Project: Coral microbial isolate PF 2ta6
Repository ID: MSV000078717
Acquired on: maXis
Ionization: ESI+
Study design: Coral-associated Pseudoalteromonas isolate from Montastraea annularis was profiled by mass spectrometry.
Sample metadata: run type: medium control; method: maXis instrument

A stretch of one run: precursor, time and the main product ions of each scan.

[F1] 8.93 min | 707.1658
peak_list:
- [178.995, 275]
- [226.954, 214]
- [229.153, 209]
- [274.965, 194]
- [319.111, 204]
- [323.330, 235]
- [364.926, 189]
- [399.085, 235]
- [430.125, 194]
- [472.304, 204]
- [485.352, 214]
- [496.933, 229]
- [558.272, 219]
- [575.199, 316]
- [633.337, 219]
- [669.976, 224]
- [672.985, 245]
- [675.944, 240]
- [682.115, 204]
- [687.511, 311]
- [690.459, 285]
- [691.646, 199]
- [698.461, 240]
- [698.934, 194]
- [705.008, 245]
- [707.164, 999]

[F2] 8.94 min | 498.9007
peak_list:
- [102.899, 216]
- [158.969, 226]
- [170.887, 231]
- [172.111, 189]
- [173.813, 142]
- [192.080, 158]
- [192.102, 142]
- [201.140, 263]
- [226.951, 999]
- [226.988, 221]
- [227.759, 110]
- [227.951, 242]
- [228.962, 189]
- [239.763, 158]
- [282.347, 195]
- [294.936, 431]
- [320.861, 168]
- [338.990, 321]
- [361.398, 116]
- [362.925, 862]
- [364.960, 147]
- [388.840, 121]
- [388.871, 189]
- [430.913, 205]
- [430.949, 247]
- [431.070, 184]
- [433.029, 268]
- [450.426, 231]
- [455.131, 168]
- [467.305, 210]
- [482.387, 147]
- [484.188, 174]
- [495.841, 210]
- [496.365, 205]
- [496.481, 268]
- [497.381, 205]

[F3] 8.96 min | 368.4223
peak_list:
- [123.118, 75]
- [128.069, 65]
- [133.097, 70]
- [140.049, 65]
- [166.928, 58]
- [173.015, 45]
- [178.982, 50]
- [200.090, 68]
- [230.127, 37]
- [242.988, 40]
- [246.966, 44]
- [252.193, 33]
- [253.882, 72]
- [258.183, 92]
- [261.266, 53]
- [270.853, 73]
- [281.162, 48]
- [325.332, 48]
- [329.376, 89]
- [329.802, 30]
- [332.835, 70]
- [348.338, 28]
- [352.327, 44]
- [353.369, 62]
- [354.757, 34]
- [361.353, 64]
- [366.105, 45]
- [366.207, 103]
- [366.371, 73]
- [368.427, 999]

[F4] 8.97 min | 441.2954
peak_list:
- [79.068, 74]
- [199.048, 168]
- [226.955, 294]
- [239.942, 153]
- [258.035, 172]
- [263.111, 161]
- [265.940, 121]
- [303.158, 184]
- [304.287, 157]
- [305.127, 129]
- [340.353, 86]
- [371.173, 145]
- [385.249, 125]
- [403.279, 71]
- [413.053, 180]
- [416.434, 239]
- [438.230, 55]
- [438.392, 106]
- [438.498, 266]
- [439.169, 110]
- [439.317, 63]
- [439.354, 90]
- [441.294, 999]

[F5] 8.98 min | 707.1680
peak_list:
- [130.091, 122]
- [210.093, 113]
- [226.951, 166]
- [275.174, 95]
- [277.067, 90]
- [287.179, 92]
- [323.085, 92]
- [323.292, 145]
- [329.218, 106]
- [347.096, 97]
- [366.916, 118]
- [398.694, 90]
- [402.829, 127]
- [430.922, 231]
- [431.918, 108]
- [434.899, 104]
- [468.110, 102]
- [500.416, 104]
- [508.190, 106]
- [567.307, 99]
- [570.285, 95]
- [603.730, 134]
- [643.548, 104]
- [648.390, 88]
- [666.262, 88]
- [672.461, 95]
- [679.072, 104]
- [687.143, 88]
- [688.321, 92]
- [703.538, 102]
- [704.520, 95]
- [705.269, 92]
- [705.536, 141]
- [707.169, 999]

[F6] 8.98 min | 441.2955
peak_list:
- [188.976, 105]
- [202.803, 95]
- [237.985, 105]
- [302.965, 115]
- [337.791, 99]
- [345.686, 53]
- [345.853, 36]
- [346.767, 99]
- [347.015, 46]
- [359.033, 85]
- [372.160, 131]
- [374.223, 138]
- [397.155, 122]
- [398.154, 56]
- [399.162, 138]
- [402.777, 151]
- [438.264, 128]
- [438.489, 95]
- [439.164, 108]
- [439.197, 151]
- [439.281, 118]
- [439.339, 115]
- [439.489, 135]
- [441.295, 999]

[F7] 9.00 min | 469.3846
peak_list:
- [222.954, 65]
- [242.150, 31]
- [244.921, 66]
- [275.121, 80]
- [279.116, 76]
- [279.163, 68]
- [296.743, 16]
- [332.963, 65]
- [403.077, 92]
- [403.772, 35]
- [404.332, 35]
- [413.261, 45]
- [428.294, 57]
- [437.270, 65]
- [454.348, 47]
- [466.319, 92]
- [467.114, 47]
- [467.200, 68]
- [467.238, 63]
- [467.307, 78]
- [467.393, 66]
- [467.703, 100]
- [469.391, 999]

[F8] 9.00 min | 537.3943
peak_list:
- [85.920, 51]
- [213.924, 64]
- [226.949, 57]
- [227.196, 60]
- [299.059, 96]
- [299.194, 70]
- [302.083, 64]
- [334.700, 48]
- [336.937, 48]
- [351.724, 49]
- [367.098, 54]
- [385.235, 60]
- [404.898, 60]
- [425.337, 51]
- [427.274, 52]
- [430.928, 48]
- [441.279, 46]
- [467.251, 55]
- [469.381, 54]
- [500.323, 46]
- [503.115, 46]
- [505.500, 66]
- [512.660, 91]
- [513.002, 84]
- [523.085, 79]
- [523.654, 45]
- [534.604, 48]
- [535.280, 55]
- [535.397, 55]
- [535.443, 73]
- [535.471, 137]
- [537.393, 999]

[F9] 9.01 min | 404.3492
peak_list:
- [203.072, 160]
- [226.967, 206]
- [259.035, 218]
- [268.972, 119]
- [283.251, 173]
- [294.924, 185]
- [322.132, 127]
- [333.083, 169]
- [358.367, 132]
- [363.269, 362]
- [363.319, 164]
- [402.352, 300]
- [402.403, 132]
- [404.352, 999]

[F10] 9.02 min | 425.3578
peak_list:
- [161.014, 25]
- [226.947, 146]
- [228.267, 104]
- [253.068, 92]
- [259.060, 171]
- [261.038, 77]
- [270.019, 87]
- [276.108, 151]
- [280.053, 77]
- [311.247, 89]
- [338.350, 64]
- [343.221, 114]
- [357.152, 69]
- [382.134, 54]
- [384.142, 106]
- [385.262, 49]
- [387.259, 47]
- [422.094, 45]
- [422.364, 82]
- [422.838, 45]
- [423.288, 25]
- [423.349, 77]
- [425.361, 999]

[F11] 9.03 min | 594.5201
peak_list:
- [123.113, 382]
- [155.973, 300]
- [278.263, 318]
- [291.020, 327]
- [310.315, 354]
- [310.346, 591]
- [321.860, 318]
- [322.938, 345]
- [326.967, 400]
- [330.333, 363]
- [380.298, 509]
- [388.853, 318]
- [461.115, 291]
- [483.328, 472]
- [517.370, 309]
- [545.373, 418]
- [546.562, 300]
- [562.890, 472]
- [580.381, 545]
- [591.064, 999]
- [591.496, 699]
- [591.601, 318]
- [592.374, 391]
- [592.419, 336]
- [592.480, 382]
- [592.549, 363]
- [594.516, 300]

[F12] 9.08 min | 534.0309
peak_list:
- [221.078, 300]
- [226.957, 712]
- [267.002, 274]
- [284.309, 209]
- [290.040, 202]
- [293.723, 196]
- [299.059, 229]
- [308.154, 281]
- [316.177, 255]
- [317.923, 196]
- [322.313, 281]
- [326.151, 215]
- [359.210, 202]
- [362.914, 327]
- [438.164, 242]
- [462.072, 209]
- [465.172, 268]
- [467.383, 281]
- [484.417, 398]
- [496.305, 215]
- [503.110, 268]
- [531.394, 287]
- [531.792, 196]
- [531.995, 333]
- [532.026, 999]
- [532.345, 914]
- [532.407, 248]
- [532.455, 509]
- [532.490, 222]

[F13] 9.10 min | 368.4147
peak_list:
- [147.113, 999]
- [162.088, 528]
- [238.045, 509]
- [242.868, 339]
- [253.046, 735]
- [254.284, 716]
- [255.211, 679]
- [257.723, 264]
- [275.074, 584]
- [324.311, 490]
- [357.828, 377]
- [364.334, 679]
- [366.282, 660]

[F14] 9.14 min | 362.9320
peak_list:
- [90.972, 272]
- [158.965, 619]
- [158.990, 209]
- [218.190, 272]
- [221.868, 183]
- [226.848, 247]
- [226.950, 999]
- [226.992, 247]
- [228.963, 152]
- [230.275, 88]
- [261.020, 234]
- [278.193, 247]
- [290.884, 164]
- [294.927, 398]
- [296.188, 215]
- [297.229, 405]
- [303.016, 240]
- [328.244, 221]
- [332.690, 240]
- [337.930, 133]
- [350.799, 209]
- [358.690, 183]
- [360.310, 278]
- [360.325, 190]
- [360.334, 228]
- [360.388, 247]
- [360.919, 278]
- [360.976, 133]
- [361.141, 240]
- [361.335, 278]

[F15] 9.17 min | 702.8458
peak_list:
- [91.974, 233]
- [111.039, 217]
- [150.130, 212]
- [158.961, 476]
- [226.952, 709]
- [227.960, 321]
- [230.930, 233]
- [294.934, 321]
- [294.957, 202]
- [311.292, 217]
- [315.866, 202]
- [329.170, 233]
- [359.205, 254]
- [362.935, 285]
- [367.094, 207]
- [408.893, 254]
- [430.917, 999]
- [430.979, 228]
- [452.728, 238]
- [498.894, 269]
- [499.031, 274]
- [504.166, 233]
- [566.882, 585]
- [567.892, 269]
- [634.865, 399]
- [635.475, 212]
- [678.122, 233]
- [681.440, 269]
- [681.793, 228]
- [683.663, 212]
- [690.245, 228]
- [699.985, 228]
- [700.128, 217]
- [700.348, 202]
- [700.784, 295]
- [702.856, 223]

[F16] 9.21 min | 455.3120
peak_list:
- [92.053, 205]
- [121.894, 199]
- [204.090, 78]
- [214.202, 265]
- [218.184, 241]
- [226.959, 271]
- [240.253, 162]
- [270.140, 72]
- [301.205, 265]
- [339.935, 271]
- [366.900, 162]
- [385.140, 102]
- [385.174, 247]
- [412.140, 144]
- [413.142, 144]
- [413.296, 180]
- [415.052, 60]
- [418.881, 150]
- [423.263, 150]
- [439.334, 199]
- [453.229, 301]
- [453.271, 295]
- [453.521, 265]
- [455.317, 999]

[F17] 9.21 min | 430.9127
peak_list:
- [90.972, 82]
- [120.845, 105]
- [149.022, 92]
- [158.857, 94]
- [158.964, 90]
- [164.989, 90]
- [226.213, 28]
- [226.950, 999]
- [227.086, 64]
- [227.960, 70]
- [228.850, 30]
- [228.958, 90]
- [240.898, 62]
- [249.070, 22]
- [252.762, 107]
- [259.722, 78]
- [267.096, 78]
- [269.934, 24]
- [294.947, 46]
- [296.989, 76]
- [297.829, 98]
- [307.198, 86]
- [311.285, 54]
- [312.285, 82]
- [317.178, 64]
- [322.173, 80]
- [361.160, 80]
- [361.255, 64]
- [362.924, 80]
- [415.267, 64]
- [428.400, 40]
- [428.865, 24]
- [428.910, 70]
- [429.166, 56]
- [429.248, 96]
- [429.324, 125]

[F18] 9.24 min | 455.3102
peak_list:
- [188.984, 287]
- [196.183, 245]
- [205.091, 215]
- [220.794, 120]
- [242.883, 239]
- [309.169, 168]
- [312.032, 281]
- [312.271, 144]
- [315.141, 245]
- [315.170, 311]
- [318.915, 197]
- [321.028, 197]
- [322.908, 144]
- [338.002, 209]
- [354.113, 168]
- [355.289, 108]
- [372.819, 191]
- [377.174, 138]
- [387.833, 239]
- [414.193, 221]
- [414.476, 161]
- [415.310, 150]
- [415.379, 293]
- [418.843, 150]
- [432.744, 155]
- [439.370, 168]
- [448.179, 138]
- [452.335, 251]
- [452.407, 197]
- [452.783, 245]
- [453.228, 227]
- [453.277, 215]
- [453.397, 191]
- [455.309, 999]

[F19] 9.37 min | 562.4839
peak_list:
- [123.118, 311]
- [158.962, 336]
- [193.046, 287]
- [226.949, 540]
- [281.289, 319]
- [282.277, 401]
- [291.145, 319]
- [294.948, 467]
- [333.775, 279]
- [352.895, 450]
- [357.155, 262]
- [362.923, 999]
- [397.253, 270]
- [398.359, 483]
- [430.910, 802]
- [451.317, 270]
- [451.866, 279]
- [466.674, 295]
- [495.242, 311]
- [496.787, 360]
- [498.122, 311]
- [499.441, 295]
- [509.242, 303]
- [517.310, 450]
- [542.631, 352]
- [542.788, 442]
- [559.145, 385]
- [559.388, 295]
- [559.476, 720]
- [559.514, 311]
- [560.149, 491]
- [560.455, 295]
- [560.504, 279]
- [560.568, 279]
- [560.911, 369]
- [562.491, 598]

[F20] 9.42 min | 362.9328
peak_list:
- [144.983, 167]
- [158.961, 342]
- [226.950, 999]
- [226.988, 327]
- [227.947, 357]
- [244.963, 126]
- [259.024, 145]
- [285.173, 115]
- [293.218, 200]
- [295.032, 182]
- [319.267, 126]
- [360.344, 130]
- [361.114, 119]
- [361.174, 152]
- [361.186, 123]
- [361.198, 160]
- [361.215, 134]
- [361.247, 74]

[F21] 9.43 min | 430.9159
peak_list:
- [84.058, 145]
- [90.977, 136]
- [114.898, 151]
- [116.060, 123]
- [144.979, 126]
- [158.965, 176]
- [187.059, 130]
- [207.177, 157]
- [225.027, 52]
- [226.865, 83]
- [226.952, 999]
- [231.928, 77]
- [244.721, 139]
- [278.060, 80]
- [294.942, 225]
- [311.292, 99]
- [311.355, 191]
- [318.880, 99]
- [350.147, 136]
- [363.226, 96]
- [372.151, 55]
- [386.714, 130]
- [390.402, 86]
- [393.287, 114]
- [407.992, 74]
- [427.404, 92]
- [428.232, 284]
- [428.284, 46]
- [429.311, 59]
- [429.375, 96]

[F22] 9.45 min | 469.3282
peak_list:
- [200.951, 309]
- [214.057, 87]
- [215.984, 335]
- [245.138, 215]
- [329.181, 302]
- [361.666, 235]
- [435.880, 181]
- [437.185, 215]
- [440.780, 295]
- [451.295, 188]
- [463.885, 127]
- [466.291, 275]
- [466.329, 181]
- [466.523, 215]
- [466.793, 201]
- [467.102, 422]
- [467.244, 174]
- [467.313, 282]
- [467.347, 188]
- [467.372, 523]
- [467.544, 208]
- [467.777, 295]
- [469.332, 999]

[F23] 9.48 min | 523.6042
peak_list:
- [184.893, 477]
- [228.961, 362]
- [295.107, 318]
- [298.343, 398]
- [300.002, 354]
- [320.865, 416]
- [322.041, 239]
- [385.160, 283]
- [388.856, 327]
- [389.833, 309]
- [410.455, 274]
- [411.188, 283]
- [431.926, 336]
- [453.174, 265]
- [454.198, 274]
- [455.275, 239]
- [455.341, 362]
- [480.355, 230]
- [485.796, 416]
- [495.034, 292]
- [501.354, 424]
- [506.214, 283]
- [506.701, 398]
- [507.389, 362]
- [507.420, 301]
- [508.444, 362]
- [510.405, 247]
- [514.736, 309]
- [518.098, 256]
- [520.499, 371]
- [520.549, 380]
- [521.210, 256]
- [523.600, 999]

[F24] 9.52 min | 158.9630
peak_list:
- [135.984, 315]
- [157.081, 999]

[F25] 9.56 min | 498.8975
peak_list:
- [90.978, 159]
- [103.036, 156]
- [105.056, 112]
- [118.158, 129]
- [144.869, 183]
- [158.964, 115]
- [164.943, 163]
- [192.124, 156]
- [226.951, 999]
- [226.994, 159]
- [227.952, 122]
- [228.967, 119]
- [234.010, 139]
- [252.881, 152]
- [277.208, 115]
- [282.818, 176]
- [294.937, 146]
- [331.972, 119]
- [333.975, 112]
- [361.738, 119]
- [362.927, 549]
- [363.923, 240]
- [374.260, 146]
- [430.917, 325]
- [431.925, 125]
- [445.972, 163]
- [455.309, 119]
- [457.352, 190]
- [464.751, 169]
- [495.555, 146]
- [496.319, 163]
- [496.397, 112]
- [496.481, 129]
- [496.818, 115]
- [497.101, 112]
- [497.385, 200]

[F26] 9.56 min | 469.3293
peak_list:
- [125.131, 82]
- [135.084, 89]
- [140.143, 59]
- [148.120, 89]
- [220.877, 100]
- [242.982, 78]
- [264.209, 80]
- [265.983, 100]
- [268.975, 76]
- [269.020, 82]
- [302.155, 74]
- [317.196, 46]
- [319.986, 76]
- [336.936, 121]
- [349.188, 100]
- [361.395, 65]
- [382.134, 72]
- [401.330, 74]
- [403.068, 91]
- [464.122, 41]
- [466.356, 82]
- [466.829, 126]
- [467.101, 208]
- [467.276, 97]
- [467.367, 87]
- [467.413, 59]
- [467.822, 32]
- [469.325, 999]

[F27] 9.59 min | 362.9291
peak_list:
- [158.965, 585]
- [158.990, 116]
- [178.026, 127]
- [178.985, 137]
- [214.037, 113]
- [226.815, 103]
- [226.952, 999]
- [227.235, 31]
- [227.959, 157]
- [249.187, 209]
- [261.021, 123]
- [268.300, 130]
- [295.067, 106]
- [296.993, 82]
- [321.935, 137]
- [360.134, 154]
- [360.373, 154]
- [361.151, 175]
- [361.249, 133]
- [361.312, 99]
- [361.350, 120]

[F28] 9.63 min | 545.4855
peak_list:
- [135.001, 133]
- [151.100, 212]
- [180.985, 133]
- [193.007, 216]
- [195.849, 137]
- [200.949, 155]
- [215.100, 126]
- [222.144, 165]
- [226.956, 180]
- [242.054, 165]
- [255.224, 122]
- [298.925, 137]
- [325.796, 190]
- [326.887, 169]
- [341.058, 176]
- [362.931, 194]
- [407.215, 126]
- [409.195, 155]
- [412.904, 140]
- [418.812, 126]
- [419.345, 122]
- [437.215, 155]
- [479.406, 180]
- [487.972, 122]
- [511.826, 155]
- [524.826, 140]
- [542.556, 334]
- [542.569, 133]
- [542.840, 137]
- [543.239, 122]
- [543.291, 180]
- [543.393, 248]
- [543.474, 241]
- [543.556, 244]
- [545.488, 999]

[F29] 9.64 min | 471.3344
peak_list:
- [95.949, 109]
- [101.061, 198]
- [119.159, 97]
- [126.103, 154]
- [153.004, 146]
- [200.952, 324]
- [227.957, 170]
- [270.993, 129]
- [273.720, 129]
- [279.115, 89]
- [300.312, 85]
- [324.945, 133]
- [336.917, 129]
- [339.250, 174]
- [345.390, 117]
- [360.337, 121]
- [391.295, 162]
- [404.898, 109]
- [406.336, 190]
- [418.864, 162]
- [463.732, 89]
- [463.886, 77]
- [468.126, 218]
- [468.286, 113]
- [468.336, 178]
- [468.389, 150]
- [468.815, 154]
- [469.096, 303]
- [469.160, 198]
- [469.228, 202]
- [469.327, 999]
- [469.394, 299]

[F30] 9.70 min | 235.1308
peak_list:
- [151.863, 128]
- [181.863, 152]
- [189.876, 194]
- [205.088, 148]
- [212.008, 148]
- [233.141, 214]
- [235.133, 999]

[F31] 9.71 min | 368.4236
peak_list:
- [158.155, 52]
- [161.137, 91]
- [164.930, 103]
- [193.081, 106]
- [209.914, 136]
- [221.859, 73]
- [231.867, 91]
- [244.885, 87]
- [246.238, 80]
- [270.914, 52]
- [299.337, 56]
- [301.084, 47]
- [301.216, 94]
- [323.183, 120]
- [336.293, 94]
- [355.173, 73]
- [366.153, 80]
- [366.260, 47]
- [368.423, 999]

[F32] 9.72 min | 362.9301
peak_list:
- [119.085, 144]
- [158.963, 488]
- [167.172, 144]
- [178.997, 115]
- [193.814, 148]
- [197.927, 148]
- [198.947, 148]
- [226.952, 999]
- [227.951, 148]
- [231.053, 166]
- [241.200, 166]
- [244.907, 111]
- [268.296, 118]
- [298.206, 115]
- [304.197, 170]
- [334.913, 159]
- [360.378, 122]
- [360.801, 104]
- [361.152, 174]
- [361.359, 148]

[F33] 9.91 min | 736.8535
peak_list:
- [140.141, 261]
- [156.177, 237]
- [158.964, 313]
- [162.035, 209]
- [162.973, 233]
- [200.828, 169]
- [226.950, 999]
- [243.935, 180]
- [276.835, 152]
- [302.214, 213]
- [322.231, 169]
- [362.815, 160]
- [362.930, 305]
- [366.132, 152]
- [368.056, 201]
- [430.915, 799]
- [431.906, 169]
- [431.935, 257]
- [509.132, 180]
- [558.054, 205]
- [559.515, 148]
- [566.894, 156]
- [566.933, 169]
- [669.536, 152]
- [673.375, 193]
- [689.799, 160]
- [702.873, 413]
- [733.028, 152]
- [733.130, 152]
- [734.428, 257]
- [734.547, 148]
